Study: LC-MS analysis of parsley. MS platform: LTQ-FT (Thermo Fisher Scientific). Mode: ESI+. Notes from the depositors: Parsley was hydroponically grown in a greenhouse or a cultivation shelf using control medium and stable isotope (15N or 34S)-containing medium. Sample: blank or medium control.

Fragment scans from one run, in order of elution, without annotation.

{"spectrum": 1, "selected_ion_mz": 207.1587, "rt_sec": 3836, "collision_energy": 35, "mz": [88.9835, 132.9773, 144.9909, 150.9628, 189.1441], "intensity": [24, 52, 30, 100, 10]}

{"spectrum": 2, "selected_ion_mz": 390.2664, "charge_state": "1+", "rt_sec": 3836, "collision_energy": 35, "mz": [169.0037, 190.0602, 194.8287, 204.9806, 222.1830, 255.1318, 269.3002, 303.3331, 313.2124, 327.2849, 341.2451, 342.1958, 354.4072, 355.3424, 358.9157, 363.0936, 372.2340, 373.1428], "intensity": [9, 8, 13, 9, 12, 9, 14, 8, 8, 8, 100, 10, 21, 11, 24, 21, 56, 70]}

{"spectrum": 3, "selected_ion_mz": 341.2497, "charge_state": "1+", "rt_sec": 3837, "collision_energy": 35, "mz": [247.1385, 295.0909, 305.1381, 323.2333], "intensity": [4, 4, 5, 100]}

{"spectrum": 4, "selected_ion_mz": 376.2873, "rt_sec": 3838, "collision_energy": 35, "mz": [113.1488, 139.1654, 140.9198, 181.1731, 264.2429, 273.3233, 274.9963, 280.2758, 290.2745, 319.3828, 320.2347, 327.2808, 334.7171, 340.2275, 341.3615, 356.4286, 358.2938, 359.0457], "intensity": [10, 12, 18, 8, 9, 8, 12, 10, 20, 20, 14, 13, 13, 8, 36, 13, 87, 100]}

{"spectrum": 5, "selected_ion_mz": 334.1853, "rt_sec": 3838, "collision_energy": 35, "mz": [97.0799, 109.0419, 110.9144, 112.9686, 115.0489, 122.9443, 137.0814, 149.0801, 155.0158, 167.0248, 169.0680, 170.9368, 270.8362, 285.2503, 298.1372, 299.0966, 316.1190, 317.0466], "intensity": [20, 15, 15, 18, 28, 23, 21, 18, 17, 38, 37, 49, 22, 15, 14, 29, 100, 64]}

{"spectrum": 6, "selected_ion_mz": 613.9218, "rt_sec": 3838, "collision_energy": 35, "mz": [358.3896, 381.0103, 395.3256, 400.2197, 412.3754, 413.3106, 425.4468, 462.3508, 463.3255, 514.1996, 523.2863, 539.4805, 541.1407, 553.5264, 566.9846, 576.8594, 595.8145, 596.4700], "intensity": [27, 25, 33, 28, 25, 20, 40, 20, 22, 19, 27, 32, 59, 100, 20, 38, 98, 24]}

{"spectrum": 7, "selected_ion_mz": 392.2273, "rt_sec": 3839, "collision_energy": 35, "mz": [148.8958, 150.0530, 167.0299, 168.0073, 279.1680, 279.9721, 343.2832, 346.1930, 348.3363, 350.9474, 363.4042, 374.2325, 374.8939], "intensity": [100, 33, 25, 17, 13, 13, 6, 5, 6, 5, 5, 24, 13]}

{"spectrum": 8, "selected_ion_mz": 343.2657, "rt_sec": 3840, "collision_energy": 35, "mz": [325.3495], "intensity": [100]}

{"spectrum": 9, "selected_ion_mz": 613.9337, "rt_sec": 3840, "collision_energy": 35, "mz": [182.9807, 219.1954, 280.9310, 311.2791, 321.7061, 353.3329, 399.3765, 418.4075, 438.9214, 440.5269, 497.4880, 507.2703, 525.1720, 526.6937, 540.6514, 565.3649, 567.0184, 595.2658], "intensity": [18, 17, 21, 16, 20, 53, 17, 25, 21, 20, 24, 19, 42, 27, 31, 20, 96, 100]}

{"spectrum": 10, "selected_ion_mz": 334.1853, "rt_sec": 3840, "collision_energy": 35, "mz": [100.9841, 109.0284, 111.1260, 112.9579, 115.0749, 138.9954, 148.9692, 167.0869, 168.9816, 170.9879, 222.9607, 285.2811, 288.2098, 289.0319, 298.3407, 299.1351, 315.7664, 317.0401], "intensity": [59, 28, 30, 44, 44, 33, 48, 60, 50, 47, 19, 31, 23, 24, 34, 57, 47, 100]}

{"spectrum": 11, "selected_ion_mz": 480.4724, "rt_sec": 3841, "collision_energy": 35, "mz": [179.0642, 180.1238, 180.9923, 201.0380, 231.1807, 295.1606, 309.2387, 323.1585, 391.7874, 392.8249, 399.2590, 421.1607, 423.1869, 433.9440, 435.1323, 445.0757, 462.2412, 463.4605], "intensity": [8, 8, 9, 6, 13, 7, 10, 6, 8, 11, 10, 19, 19, 18, 20, 10, 100, 35]}

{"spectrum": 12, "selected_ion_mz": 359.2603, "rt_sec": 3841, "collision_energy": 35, "mz": [202.8983, 226.2170, 229.2007, 270.9404, 295.0121, 323.1660, 329.0459, 341.2735, 342.2547], "intensity": [4, 5, 4, 6, 6, 31, 5, 100, 16]}

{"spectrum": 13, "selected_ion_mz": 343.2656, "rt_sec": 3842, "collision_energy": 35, "mz": [325.2263], "intensity": [100]}

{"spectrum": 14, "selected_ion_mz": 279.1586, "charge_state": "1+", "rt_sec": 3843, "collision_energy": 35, "mz": [123.0676, 149.0345, 166.9411, 192.9597, 201.0441, 204.9077, 207.0792, 219.2482, 221.0432, 222.9033, 233.0670, 234.9453, 237.1721, 238.2991, 243.2511, 252.8549, 261.1867, 263.0179], "intensity": [6, 14, 7, 12, 7, 100, 8, 5, 15, 5, 4, 17, 4, 4, 8, 7, 29, 19]}

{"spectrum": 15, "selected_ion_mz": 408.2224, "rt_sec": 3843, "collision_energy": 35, "mz": [130.9179, 139.0810, 166.9352, 183.1941, 226.2218, 240.2082, 243.0861, 284.0185, 339.0534, 344.0321, 344.8649, 349.3004, 353.9049, 362.3455, 372.4075, 386.3934, 390.3826, 391.2700], "intensity": [5, 4, 4, 5, 4, 5, 4, 5, 4, 5, 5, 4, 8, 7, 12, 6, 100, 14]}

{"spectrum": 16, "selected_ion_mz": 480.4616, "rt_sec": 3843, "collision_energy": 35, "mz": [155.1722, 164.9153, 266.2097, 283.0583, 303.1407, 321.3826, 352.4253, 380.4373, 392.4345, 408.0670, 420.4938, 427.3239, 433.9417, 435.2720, 444.5396, 445.3456, 462.3248, 463.2761], "intensity": [18, 30, 21, 11, 12, 11, 26, 15, 16, 27, 28, 26, 18, 16, 12, 12, 100, 75]}

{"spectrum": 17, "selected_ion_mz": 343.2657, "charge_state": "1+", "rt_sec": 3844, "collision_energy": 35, "mz": [325.2455], "intensity": [100]}

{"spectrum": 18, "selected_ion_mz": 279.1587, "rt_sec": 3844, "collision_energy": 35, "mz": [123.1584, 148.9889, 167.0456, 177.1043, 187.1165, 190.9882, 193.1311, 204.8093, 207.1143, 219.2427, 221.0685, 223.1921, 233.0983, 234.9318, 243.1741, 252.8146, 261.3116, 262.8538], "intensity": [8, 32, 12, 4, 8, 9, 31, 100, 5, 6, 26, 11, 10, 28, 13, 5, 58, 20]}

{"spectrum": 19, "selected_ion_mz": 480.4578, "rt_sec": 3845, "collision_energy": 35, "mz": [277.0726, 294.3393, 295.1152, 323.0477, 366.4460, 380.3729, 387.2546, 405.7467, 406.4252, 421.7052, 422.4419, 423.3593, 426.2459, 436.5212, 442.1178, 444.2046, 462.3518, 463.1011], "intensity": [10, 17, 9, 11, 11, 12, 8, 8, 18, 27, 8, 14, 15, 7, 10, 8, 50, 100]}

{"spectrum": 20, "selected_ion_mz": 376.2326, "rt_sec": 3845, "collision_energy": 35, "mz": [115.0797, 148.8467, 249.2473, 288.1604, 299.2361, 302.1946, 316.2396, 327.1547, 330.0762, 331.1489, 334.2886, 334.9598, 340.8457, 345.0873, 348.9947, 358.1683, 358.9466, 366.8046], "intensity": [31, 17, 17, 22, 16, 26, 36, 25, 16, 56, 17, 31, 72, 43, 28, 74, 100, 43]}

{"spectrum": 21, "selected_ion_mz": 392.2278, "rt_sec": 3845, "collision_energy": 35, "mz": [148.9747, 149.9691, 156.9741, 167.0871, 167.9843, 245.1706, 279.1633, 279.9625, 339.3158, 343.3372, 346.2844, 357.1034, 362.0726, 375.2460], "intensity": [100, 40, 4, 19, 5, 4, 10, 14, 7, 6, 5, 7, 7, 6]}

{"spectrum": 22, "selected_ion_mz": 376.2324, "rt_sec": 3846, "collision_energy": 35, "mz": [125.0565, 137.0471, 138.9539, 140.0704, 153.0295, 236.1772, 240.9624, 254.8953, 274.3241, 317.2892, 320.0741, 327.2479, 330.8958, 341.0361, 344.7289, 358.1651, 359.1545, 366.7314], "intensity": [26, 23, 10, 8, 13, 13, 14, 8, 13, 17, 17, 27, 25, 86, 8, 81, 100, 11]}

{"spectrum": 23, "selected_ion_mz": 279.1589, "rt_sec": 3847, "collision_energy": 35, "mz": [133.1604, 134.8815, 146.9196, 165.0488, 177.1310, 179.1577, 193.0420, 201.0221, 204.9062, 209.1141, 211.1451, 217.1163, 221.1120, 233.0374, 234.8863, 253.1310, 261.1190, 263.1561], "intensity": [7, 5, 6, 7, 5, 7, 20, 15, 100, 6, 9, 13, 34, 11, 42, 8, 47, 15]}

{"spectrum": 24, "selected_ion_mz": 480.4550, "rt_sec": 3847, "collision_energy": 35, "mz": [152.1447, 181.0432, 201.0649, 337.2543, 350.2209, 361.1487, 385.4146, 406.1779, 423.2468, 427.1155, 433.7545, 439.2317, 444.5208, 445.2111, 452.2540, 461.9360, 462.7148, 463.5214], "intensity": [15, 31, 27, 32, 19, 27, 16, 35, 51, 25, 66, 31, 47, 35, 16, 37, 100, 16]}

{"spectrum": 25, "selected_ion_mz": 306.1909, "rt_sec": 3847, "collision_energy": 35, "mz": [97.0424, 101.0839, 113.0003, 138.8652, 141.0186, 152.9998, 217.1469, 217.9708, 242.9153, 246.9139, 259.8295, 262.3138, 265.0414, 270.7291, 276.0020, 286.2426, 288.1200, 288.9222], "intensity": [10, 12, 19, 8, 7, 11, 7, 7, 18, 6, 7, 6, 34, 25, 14, 7, 87, 100]}

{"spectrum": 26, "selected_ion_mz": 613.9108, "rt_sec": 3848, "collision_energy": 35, "mz": [223.0324, 239.2446, 283.0186, 311.1832, 323.1824, 325.7328, 377.3509, 383.4241, 396.8048, 407.2634, 411.4555, 412.3043, 442.2190, 482.3657, 525.2884, 539.4838, 553.2106, 595.7372], "intensity": [41, 36, 55, 28, 26, 52, 30, 100, 66, 75, 29, 47, 38, 63, 67, 68, 39, 68]}

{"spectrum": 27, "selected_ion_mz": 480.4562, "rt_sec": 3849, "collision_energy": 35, "mz": [251.1822, 297.0156, 362.2094, 367.2869, 385.1368, 418.0023, 421.3141, 422.4099, 431.3974, 438.0895, 438.8789, 443.6537, 444.4432, 445.1367, 448.3331, 462.2647, 463.2903, 470.5471], "intensity": [22, 35, 14, 18, 29, 17, 17, 14, 12, 14, 12, 12, 35, 48, 14, 100, 47, 12]}

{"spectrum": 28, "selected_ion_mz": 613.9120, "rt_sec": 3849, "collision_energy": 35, "mz": [203.2436, 295.3230, 320.1091, 346.2889, 356.0980, 379.3775, 381.1691, 383.4650, 408.4030, 539.4930, 557.1580, 567.5243, 569.2521, 578.3071, 585.8609, 594.8756, 595.6624, 596.5574], "intensity": [31, 52, 19, 21, 30, 31, 57, 27, 34, 25, 20, 30, 56, 31, 18, 39, 100, 65]}

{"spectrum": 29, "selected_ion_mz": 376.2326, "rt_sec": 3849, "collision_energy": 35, "mz": [121.0816, 152.9919, 176.9774, 183.0449, 213.1104, 217.0788, 241.9750, 259.1617, 292.0525, 299.1909, 302.2791, 316.3033, 327.1354, 332.9495, 335.3507, 348.2629, 358.1837, 359.0584], "intensity": [6, 4, 7, 8, 5, 11, 8, 5, 10, 7, 7, 6, 17, 5, 10, 7, 100, 25]}

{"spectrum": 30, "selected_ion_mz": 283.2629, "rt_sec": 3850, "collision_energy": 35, "mz": [80.9936, 94.9493, 96.9555, 109.1290, 121.0255, 122.9969, 135.0245, 138.9960, 149.0664, 150.9030, 163.0942, 177.0756, 209.1673, 225.1374, 242.2117, 247.2440, 265.2112, 267.2855], "intensity": [10, 20, 4, 23, 8, 8, 19, 4, 22, 4, 10, 7, 5, 4, 5, 42, 100, 13]}
